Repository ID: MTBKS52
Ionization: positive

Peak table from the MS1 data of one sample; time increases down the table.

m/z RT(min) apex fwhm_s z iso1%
363.323 12.89 4.1e1 9 - -
101.014 12.89 1.1e1 8 - -
424.372 12.90 2.8e1 5 - -
182.972 12.90 3.3e1 6 - -
338.293 12.90 2.8e1 7 - -
145.961 12.90 1.8e1 5 - -
144.986 12.90 1.1e1 3 - -
158.966 12.91 1.7e1 6 - -
141.967 12.92 5.5e1 8 - -
138.976 12.92 1.3e1 4 - -
100.017 12.93 1.7e1 22 - -
438.395 12.93 1.2e1 5 - -
125.975 12.93 1.0e1 3 - -
141.963 12.94 4.9e1 3 - -
128.958 12.94 1.0e1 7 - -
113.969 12.96 2.8e1 17 - -
335.270 12.96 1.8e1 5 - -
154.968 12.97 1.1e1 4 - -
509.288 12.98 3.2e1 6 - -
140.999 12.98 2.6e1 6 - -
102.137 12.98 9.8e0 6 - -
158.962 12.99 1.5e1 7 - -
165.995 13.01 1.6e1 5 - -
408.370 13.01 1.5e1 5 - -
117.966 13.01 1.2e1 8 - -
659.369 13.01 1.2e1 4 - -
223.994 13.02 2.8e1 11 - -
102.092 13.02 9.1e0 4 - -
465.724 13.03 1.0e1 6 - -
619.455 13.03 8.1e0 4 - -
115.970 13.04 2.4e1 16 - -
711.468 13.04 1.6e1 4 - -
531.405 13.06 4.0e1 13 - -
245.888 13.06 1.3e1 6 - -
527.446 13.06 1.0e1 5 - -
873.528 13.06 1.7e1 7 - -
890.568 13.06 1.0e1 5 - -
417.250 13.08 5.3e1 13 - -
182.975 13.08 3.8e1 5 - -
465.222 13.08 2.3e1 4 - -
341.280 13.08 2.1e1 8 - -
142.997 13.08 1.7e1 7 - -
614.501 13.08 1.3e1 7 - -
532.402 13.09 1.1e1 4 - -
128.954 13.09 8.4e0 5 - -
113.020 13.10 2.4e1 33 - -
154.968 13.10 1.5e1 6 - -
101.073 13.11 1.8e1 7 - -
711.484 13.11 1.6e1 5 - -
895.510 13.11 1.3e1 3 - -
394.351 13.11 1.0e1 3 - -
184.992 13.12 5.1e1 43 - -
145.963 13.12 1.5e1 3 - -
165.992 13.12 1.5e1 3 - -
155.010 13.12 1.4e1 2 - -
102.095 13.12 9.1e0 6 - -
263.244 13.12 2.3e1 3 - -
143.965 13.13 5.1e1 47 - -
153.963 13.13 8.6e0 3 - -
241.890 13.14 2.4e1 5 1 23
363.317 13.14 1.3e1 7 - -
591.086 13.15 1.1e1 5 - -
142.993 13.15 1.1e1 7 - -
457.236 13.17 1.8e1 9 - -
101.509 13.17 1.0e1 4 - -
435.273 13.22 2.5e1 5 - -
113.970 13.23 2.7e1 18 - -
491.285 13.23 2.7e1 7 - -
531.400 13.23 2.8e1 7 - -
417.245 13.24 4.2e1 7 - -
536.198 13.24 2.6e1 3 - -
300.986 13.24 2.1e1 6 - -
540.199 13.25 3.5e1 5 - -
917.535 13.25 3.2e1 6 - -
100.015 13.25 1.3e1 10 - -
186.979 13.26 2.7e1 5 - -
144.991 13.26 1.4e1 2 - -
223.998 13.27 2.4e1 6 - -
509.304 13.27 2.2e1 5 - -
542.191 13.27 1.7e1 6 - -
158.965 13.27 1.3e1 3 - -
947.538 13.27 1.2e1 7 - -
540.696 13.27 9.1e0 4 - -
290.619 13.28 4.4e1 22 - -
448.265 13.28 4.3e1 6 - -
493.172 13.28 1.4e1 2 - -
449.298 13.28 1.0e1 4 - -
111.522 13.28 3.8e1 5 - -
966.543 13.29 3.6e1 6 - -
304.986 13.29 2.8e1 11 - -
639.139 13.29 2.2e1 10 - -
711.211 13.29 2.1e1 5 - -
154.977 13.29 1.3e1 4 - -
578.203 13.30 3.4e1 9 - -
313.271 13.30 3.2e1 3 - -
165.990 13.31 1.4e1 4 - -
182.975 13.32 4.0e1 12 - -
526.435 13.32 3.3e1 4 - -
435.262 13.32 3.3e1 3 - -
482.416 13.32 3.0e1 12 - -
115.972 13.32 2.1e1 3 - -
102.095 13.33 1.1e1 4 - -
1023.467 13.34 1.4e1 5 - -
536.197 13.34 3.2e1 4 - -
101.015 13.34 1.3e1 13 - -
449.252 13.34 9.1e0 4 - -
271.103 13.35 3.4e1 4 - -
538.196 13.35 1.6e1 7 - -
511.728 13.35 1.3e1 3 - -
1022.465 13.35 1.1e1 5 - -
138.974 13.35 9.1e0 4 - -
511.242 13.36 2.7e1 8 - -
545.202 13.36 9.1e0 4 - -
448.265 13.38 4.6e1 10 - -
113.020 13.38 2.9e1 13 - -
506.265 13.38 2.7e1 9 - -
157.001 13.38 9.3e0 5 - -
537.202 13.39 4.0e1 16 - -
142.996 13.39 1.5e1 6 - -
466.437 13.39 9.1e0 4 - -
271.107 13.39 3.4e1 16 - -
313.272 13.39 2.3e1 6 - -
269.108 13.39 1.3e1 7 - -
542.194 13.40 1.8e1 8 - -
541.201 13.41 4.9e1 28 - -
141.962 13.41 3.4e1 10 - -
137.969 13.41 1.5e1 5 - -
291.122 13.42 1.3e1 10 - -
966.548 13.43 2.4e1 6 - -
711.216 13.43 1.8e1 4 - -
241.896 13.43 1.5e1 4 - -
511.748 13.44 9.1e0 4 - -
538.692 13.44 8.1e0 4 - -
443.341 13.45 3.2e1 7 - -
484.285 13.45 2.0e1 8 - -
125.970 13.45 1.0e1 12 - -
143.968 13.46 4.8e1 16 - -
243.895 13.47 2.9e1 10 - -
538.206 13.47 2.0e1 8 - -
300.987 13.48 1.1e1 4 - -
117.965 13.48 1.0e1 4 - -
582.222 13.49 1.1e1 3 - -
313.922 13.49 1.1e1 5 - -
570.474 13.49 9.1e0 5 - -
578.212 13.50 2.5e1 4 - -
338.290 13.50 1.0e1 3 - -
112.522 13.51 2.8e1 29 - -
1021.484 13.51 1.5e1 3 - -
243.895 13.52 2.9e1 10 - -
115.969 13.52 2.8e1 13 - -
509.298 13.52 1.8e1 7 - -
158.966 13.52 1.3e1 5 - -
521.239 13.52 1.0e1 5 - -
102.099 13.53 1.1e1 9 - -
141.002 13.54 3.6e1 7 - -
113.971 13.54 2.0e1 16 - -
140.963 13.54 1.4e1 6 - -
987.546 13.54 9.1e0 10 1 78
417.250 13.55 3.4e1 6 - -
417.255 13.56 3.0e1 5 - -
145.961 13.56 2.4e1 5 - -
540.201 13.56 3.3e1 7 - -
271.102 13.56 2.9e1 10 - -
302.992 13.57 5.3e1 7 - -
966.548 13.57 2.4e1 4 - -
1021.459 13.57 1.7e1 7 - -
511.240 13.58 1.6e1 10 - -
165.999 13.58 1.6e1 4 - -
711.220 13.58 1.6e1 9 - -
473.289 13.58 1.5e1 2 - -
154.970 13.61 1.1e1 6 - -
101.509 13.61 1.0e1 6 - -
290.621 13.61 3.6e1 10 - -
100.018 13.61 1.4e1 4 - -
579.228 13.62 1.3e1 4 - -
178.993 13.62 1.1e1 3 - -
378.366 13.62 1.1e1 4 - -
535.294 13.62 8.1e0 4 - -
965.556 13.63 4.1e1 9 1 55
491.291 13.63 1.6e1 2 - -
117.961 13.63 1.0e1 3 - -
102.134 13.63 9.1e0 4 - -
182.973 13.64 3.8e1 12 - -
291.621 13.64 1.9e1 5 - -
448.269 13.65 4.4e1 4 - -
538.193 13.65 1.7e1 6 - -
333.141 13.65 1.5e1 7 - -
578.205 13.66 2.8e1 9 - -
145.965 13.66 2.3e1 3 - -
300.986 13.66 1.3e1 5 - -
918.512 13.66 1.1e1 4 - -
417.252 13.66 3.6e1 5 - -
269.104 13.66 9.1e0 3 - -
141.005 13.67 3.0e1 4 - -
100.015 13.67 1.8e1 4 - -
284.921 13.67 1.7e1 11 - -
143.001 13.68 1.4e1 5 - -
270.106 13.69 5.4e1 5 - -
607.261 13.69 2.6e1 4 - -
137.974 13.69 1.0e1 7 - -
487.369 13.70 1.2e1 4 - -
418.264 13.70 8.2e0 3 - -
141.000 13.71 3.4e1 11 - -
117.965 13.71 1.2e1 3 - -
243.896 13.72 3.7e1 5 - -
182.966 13.72 3.1e1 7 - -
512.423 13.72 1.6e1 5 - -
482.418 13.73 1.3e1 3 - -
256.928 13.73 9.8e0 4 - -
102.098 13.73 8.1e0 3 - -
545.398 13.74 3.2e1 8 - -
422.387 13.74 1.6e1 3 - -
101.513 13.74 1.0e1 9 - -
584.493 13.75 1.1e1 4 - -
468.398 13.76 2.1e1 6 - -
101.072 13.76 1.8e1 5 - -
417.257 13.77 3.3e1 5 - -
112.520 13.77 2.8e1 11 - -
473.354 13.77 1.3e1 7 - -
524.382 13.77 3.6e1 9 - -
113.970 13.78 2.1e1 6 - -
607.280 13.78 1.9e1 4 - -
101.508 13.79 1.2e1 5 - -
102.133 13.79 9.1e0 5 - -
487.374 13.79 8.1e0 4 - -
363.320 13.80 1.1e1 5 - -
408.380 13.81 2.2e1 5 - -
145.961 13.81 2.1e1 9 - -
112.524 13.82 3.3e1 4 - -
545.408 13.82 2.9e1 10 - -
158.966 13.83 1.2e1 4 - -
101.011 13.83 1.1e1 7 - -
141.003 13.84 3.7e1 4 - -
138.983 13.84 1.3e1 4 - -
156.993 13.84 1.0e1 12 - -
524.373 13.87 2.0e1 4 - -
141.957 13.87 1.8e1 4 - -
482.410 13.87 1.2e1 4 - -
245.892 13.88 2.3e1 3 - -
468.418 13.88 1.4e1 4 - -
115.966 13.88 2.8e1 3 - -
429.338 13.88 2.1e1 3 - -
465.277 13.88 1.4e1 4 - -
336.331 13.88 1.1e1 4 - -
100.016 13.89 1.9e1 14 - -
223.998 13.91 2.3e1 7 - -
113.970 13.92 1.8e1 4 - -
143.965 13.93 4.9e1 27 - -
243.893 13.93 4.2e1 12 - -
186.985 13.93 2.8e1 6 - -
101.076 13.93 2.1e1 14 - -
113.021 13.94 3.8e1 28 - -
165.996 13.94 2.0e1 15 - -
137.979 13.94 1.0e1 5 - -
144.988 13.94 1.4e1 4 - -
663.471 13.95 1.0e1 6 - -
141.000 13.97 4.5e1 5 - -
223.993 13.97 2.2e1 4 - -
101.511 13.97 1.8e1 7 - -
115.971 13.98 3.0e1 27 - -
149.035 13.98 9.6e0 5 - -
443.357 13.99 1.5e1 5 - -
337.288 14.00 2.6e1 4 - -
100.013 14.00 1.8e1 7 - -
145.962 14.01 2.4e1 3 - -
284.915 14.01 2.3e1 5 - -
331.296 14.02 1.0e1 5 - -
114.023 14.02 9.1e0 2 - -
138.979 14.03 1.5e1 7 - -
142.997 14.04 1.4e1 2 - -
466.444 14.04 9.1e0 3 - -
113.019 14.05 3.4e1 16 - -
110.023 14.05 1.9e1 20 - -
101.073 14.05 2.3e1 12 - -
284.922 14.05 2.2e1 8 - -
145.966 14.06 1.9e1 3 - -
966.550 14.06 1.1e1 4 - -
364.352 14.06 9.2e0 4 - -
141.989 14.07 3.7e1 5 - -
542.208 14.08 1.9e1 4 - -
263.246 14.08 1.8e1 6 - -
291.608 14.08 1.6e1 3 - -
685.123 14.08 1.1e1 8 - -
114.019 14.08 1.0e1 6 - -
100.964 14.08 8.1e0 5 - -
512.243 14.09 1.0e1 3 - -
579.204 14.09 1.0e1 5 - -
186.990 14.10 2.7e1 4 - -
687.140 14.10 1.2e1 5 - -
333.166 14.10 3.1e1 8 - -
312.267 14.10 2.8e1 3 - -
235.179 14.10 2.0e1 3 - -
100.014 14.10 1.7e1 5 - -
183.969 14.10 8.1e0 4 - -
536.209 14.11 1.5e1 4 - -
397.378 14.11 1.4e1 7 - -
156.992 14.11 9.1e0 5 - -
271.105 14.12 4.2e1 5 - -
332.154 14.12 2.1e1 5 - -
452.413 14.13 2.5e1 5 - -
707.509 14.13 9.1e0 5 - -
550.530 14.13 8.1e0 5 - -
141.960 14.14 2.2e1 5 - -
746.574 14.14 1.9e1 3 - -
443.336 14.14 9.8e0 5 - -
113.962 14.14 9.4e0 3 - -
182.972 14.15 4.2e1 26 - -
290.620 14.15 3.1e1 12 - -
685.146 14.15 1.4e1 4 - -
537.200 14.16 2.8e1 10 - -
449.263 14.16 2.3e1 9 - -
734.456 14.16 1.3e1 3 - -
966.539 14.16 1.7e1 5 - -
235.176 14.16 1.5e1 6 - -
399.324 14.16 1.2e1 5 - -
965.556 14.17 3.8e1 4 - -
101.014 14.17 1.1e1 9 - -
291.123 14.17 9.0e0 4 - -
728.495 14.18 1.7e1 4 - -
149.029 14.18 9.1e0 7 - -
592.595 14.18 8.4e0 7 - -
540.205 14.19 3.7e1 7 - -
641.124 14.19 1.8e1 6 - -
223.998 14.20 2.6e1 8 - -
110.025 14.20 1.6e1 10 - -
536.195 14.20 1.5e1 4 - -
728.515 14.20 1.4e1 5 - -
733.471 14.21 3.3e1 7 - -
352.331 14.21 2.8e1 4 - -
506.268 14.21 2.7e1 2 - -
182.968 14.22 4.0e1 13 - -
570.485 14.22 2.2e1 7 - -
526.452 14.22 2.0e1 5 - -
102.094 14.22 1.1e1 5 - -
564.551 14.22 9.1e0 4 - -
102.129 14.23 1.1e1 8 - -
483.279 14.24 5.0e1 4 - -
243.897 14.24 4.1e1 7 - -
733.460 14.24 3.5e1 9 - -
312.277 14.24 2.8e1 9 - -
270.610 14.24 2.2e1 7 - -
271.606 14.24 1.6e1 4 - -
241.891 14.24 1.3e1 3 - -
549.425 14.25 2.5e1 5 1 44
384.206 14.25 1.4e1 9 - -
468.298 14.25 1.1e1 3 - -
467.277 14.26 4.7e1 6 - -
542.211 14.26 2.3e1 8 - -
599.412 14.26 2.3e1 6 - -
101.510 14.26 1.2e1 9 - -
184.996 14.27 5.2e1 3 - -
100.017 14.27 2.6e1 11 - -
663.509 14.27 8.1e0 3 - -
617.414 14.27 2.3e1 6 - -
337.281 14.27 1.9e1 4 - -
672.429 14.27 1.6e1 4 - -
728.504 14.27 1.4e1 3 - -
483.285 14.28 5.0e1 17 - -
633.419 14.28 3.9e1 7 - -
290.614 14.28 2.7e1 6 - -
536.202 14.28 1.4e1 4 - -
1023.491 14.28 1.3e1 3 - -
335.263 14.28 1.0e1 4 - -
137.969 14.28 1.0e1 6 - -
302.988 14.29 4.5e1 4 - -
304.984 14.29 2.3e1 8 - -
685.140 14.29 1.3e1 6 - -
114.020 14.29 1.3e1 10 - -
141.001 14.30 4.6e1 9 - -
271.103 14.30 3.9e1 5 - -
543.206 14.31 2.5e1 5 - -
468.287 14.31 1.7e1 5 - -
143.964 14.32 5.5e1 5 - -
165.998 14.32 1.4e1 7 - -
641.109 14.32 1.2e1 4 - -
102.129 14.32 9.1e0 3 - -
113.022 14.32 3.3e1 7 - -
101.076 14.32 3.0e1 11 - -
100.012 14.32 1.5e1 5 - -
564.555 14.32 1.2e1 7 - -
538.218 14.32 1.1e1 3 - -
313.919 14.32 1.0e1 5 - -
284.928 14.33 2.7e1 4 - -
223.996 14.33 2.4e1 9 - -
508.282 14.33 1.4e1 3 - -
292.625 14.33 9.1e0 6 - -
421.363 14.34 8.3e0 4 - -
290.618 14.35 2.6e1 3 - -
422.389 14.35 2.1e1 11 - -
537.194 14.36 2.3e1 5 - -
145.963 14.36 2.0e1 4 - -
102.133 14.36 1.3e1 7 - -
512.748 14.36 9.1e0 5 - -
112.522 14.37 3.9e1 19 - -
186.987 14.37 3.1e1 29 - -
284.919 14.37 1.8e1 3 - -
141.963 14.37 1.5e1 5 - -
686.148 14.37 1.0e1 6 - -
244.902 14.37 9.1e0 4 - -
443.342 14.38 2.9e1 6 - -
